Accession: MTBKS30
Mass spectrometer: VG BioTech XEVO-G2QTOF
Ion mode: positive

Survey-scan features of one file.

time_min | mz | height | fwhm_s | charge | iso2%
4.08 | 303.050 | 3.1e3 | 2 | 1 | -
4.08 | 257.041 | 1.2e2 | 3 | - | -
4.09 | 153.016 | 3.3e2 | 2 | - | -
4.09 | 137.023 | 1.1e2 | 2 | - | -
4.09 | 111.007 | 5.7e1 | 2 | - | -
4.09 | 153.021 | 2.2e2 | 3 | - | -
4.12 | 287.055 | 6.1e3 | 3 | 1 | -
4.12 | 449.107 | 1.6e3 | 3 | 1 | -
4.12 | 153.015 | 1.0e2 | 2 | - | -
4.14 | 153.020 | 8.0e1 | 1 | - | -
4.33 | 627.177 | 9.1e1 | 3 | - | -
4.37 | 758.471 | 4.1e3 | 3 | - | -
4.38 | 98.096 | 2.0e2 | 2 | - | -
4.38 | 740.468 | 1.8e2 | 2 | 1 | -
4.40 | 760.481 | 4.4e2 | 2 | - | -
4.47 | 755.419 | 3.8e2 | 2 | - | -
4.49 | 755.451 | 8.2e1 | 2 | - | -
4.51 | 254.199 | 3.8e1 | 5 | - | -
4.55 | 919.494 | 3.7e3 | 5 | - | -
4.55 | 289.216 | 9.9e2 | 4 | - | -
4.55 | 757.438 | 8.2e2 | 2 | - | -
4.55 | 145.049 | 1.9e2 | 5 | - | -
4.55 | 167.109 | 1.4e2 | 5 | - | -
4.55 | 920.514 | 7.4e2 | 5 | - | -
4.55 | 253.197 | 8.2e1 | 5 | - | -
4.62 | 289.220 | 1.5e2 | 2 | - | -
4.62 | 595.374 | 4.1e1 | 5 | - | -
4.66 | 632.200 | 1.8e2 | 2 | - | -
4.79 | 648.210 | 5.7e2 | 2 | - | -
4.79 | 122.029 | 7.8e1 | 2 | - | -
4.79 | 527.194 | 5.4e1 | 2 | - | -
4.80 | 509.195 | 1.1e2 | 2 | - | -
4.80 | 650.200 | 1.0e2 | 1 | - | -
4.81 | 509.181 | 1.0e2 | 2 | - | -
4.81 | 648.197 | 2.4e2 | 3 | - | -
4.91 | 432.348 | 6.4e2 | 2 | - | -
4.98 | 741.458 | 2.9e2 | 4 | - | -
4.98 | 580.400 | 6.3e1 | 2 | - | -
4.99 | 742.446 | 2.9e2 | 5 | - | -
4.99 | 256.218 | 8.8e1 | 2 | - | -
